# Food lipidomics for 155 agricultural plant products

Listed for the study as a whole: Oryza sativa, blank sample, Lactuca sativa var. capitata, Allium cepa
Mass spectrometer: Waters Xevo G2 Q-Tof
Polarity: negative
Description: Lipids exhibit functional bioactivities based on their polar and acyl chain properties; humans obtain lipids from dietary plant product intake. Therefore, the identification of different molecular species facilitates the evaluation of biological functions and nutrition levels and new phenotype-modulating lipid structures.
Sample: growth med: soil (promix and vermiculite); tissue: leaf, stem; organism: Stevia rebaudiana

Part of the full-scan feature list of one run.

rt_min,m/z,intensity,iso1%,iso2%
4.89,820.548,2.4e2,-,-
4.89,180.839,6.5e2,-,-
4.89,672.575,4.3e2,-,-
4.89,787.541,2.6e2,-,-
4.89,664.548,2.3e2,-,-
4.89,142.880,2.2e2,-,-
4.89,947.601,1.6e2,-,-
4.89,689.565,5.2e2,-,-
4.89,856.611,3.8e2,-,-
4.89,1051.499,3.7e2,-,-
4.90,662.550,6.9e2,-,-
4.90,999.502,6.6e2,-,-
4.90,954.492,4.6e2,-,-
4.90,973.530,2.4e2,-,-
4.90,1112.496,2.0e2,-,-
4.90,942.504,1.6e2,-,-
4.90,158.978,6.9e2,-,-
4.90,669.452,5.1e2,-,-
4.90,1049.502,3.7e2,-,-
4.90,694.440,2.6e2,-,-
4.90,820.570,2.1e2,68,100
4.90,1014.555,1.6e2,-,-
4.91,626.575,3.7e2,-,-
4.91,858.632,3.2e2,-,-
4.91,927.497,3.0e2,-,-
4.91,913.660,2.6e2,-,-
4.91,818.591,2.3e2,-,-
4.91,514.427,2.0e2,-,-
4.91,972.538,1.9e2,-,-
4.91,1002.561,1.9e2,-,-
4.92,672.473,5.2e2,-,-
4.92,1050.492,3.7e2,-,-
4.92,988.468,1.9e2,-,-
4.92,888.638,1.5e2,-,-
4.92,835.617,5.5e2,-,-
4.92,142.884,3.8e2,-,-
4.92,925.501,3.1e2,-,-
4.92,876.615,3.0e2,-,-
4.92,975.528,2.9e2,-,-
4.93,845.648,7.1e2,-,-
4.93,734.617,3.5e2,-,-
4.93,949.522,3.1e2,-,-
4.93,670.454,2.5e2,-,-
4.93,989.505,2.4e2,-,-
4.94,776.608,5.8e2,-,-
4.94,927.482,3.7e2,-,-
4.94,195.810,3.6e2,-,-
4.94,1051.496,2.4e2,-,-
4.95,840.581,7.5e2,-,-
4.95,834.619,6.1e2,-,-
4.95,768.545,2.5e2,-,-
4.95,1014.506,2.3e2,101,-
4.95,796.576,2.2e2,-,-
4.95,1036.530,2.1e2,-,-
4.95,996.517,2.0e2,-,-
4.95,182.833,1.8e2,-,-
4.95,987.503,6.2e2,-,-
4.95,814.558,3.8e2,-,-
4.95,697.475,3.7e2,-,-
4.95,770.572,3.5e2,-,-
4.95,972.514,3.4e2,-,-
4.95,546.420,3.0e2,-,-
4.95,677.555,2.5e2,-,-
4.95,798.644,1.9e2,-,-
4.95,736.537,3.5e2,-,-
4.95,1003.524,3.5e2,-,-
4.95,195.817,3.5e2,-,-
4.95,965.536,2.7e2,-,-
4.95,986.534,2.7e2,-,-
4.95,826.541,2.6e2,-,-
4.95,856.617,2.1e2,-,-
4.96,788.618,3.5e2,-,-
4.96,958.635,2.7e2,-,-
4.96,691.435,2.6e2,-,-
4.96,843.573,2.3e2,-,-
4.96,836.622,2.2e2,-,-
4.96,1012.558,2.1e2,-,-
4.96,827.559,2.0e2,-,-
4.96,925.487,1.9e2,-,-
4.96,846.653,1.8e2,-,-
4.96,801.545,2.9e2,-,-
4.97,723.597,3.7e2,56,-
4.97,1011.520,3.6e2,67,-
4.97,975.712,2.7e2,-,-
4.97,654.569,1.9e2,-,-
4.98,826.559,4.1e2,-,-
4.98,639.582,3.9e2,-,-
4.98,856.596,3.8e2,-,-
4.98,996.694,7.1e2,-,-
4.98,675.559,4.3e2,-,-
4.98,835.632,3.2e2,-,-
4.98,197.810,3.1e2,-,-
4.98,673.487,2.7e2,-,-
4.98,988.501,2.3e2,-,-
4.98,825.548,1.8e2,-,-
4.98,996.716,4.5e2,-,-
4.98,851.636,2.1e2,-,-
4.98,136.051,2.0e2,-,-
4.99,955.526,4.8e2,-,-
4.99,986.507,2.6e2,-,-
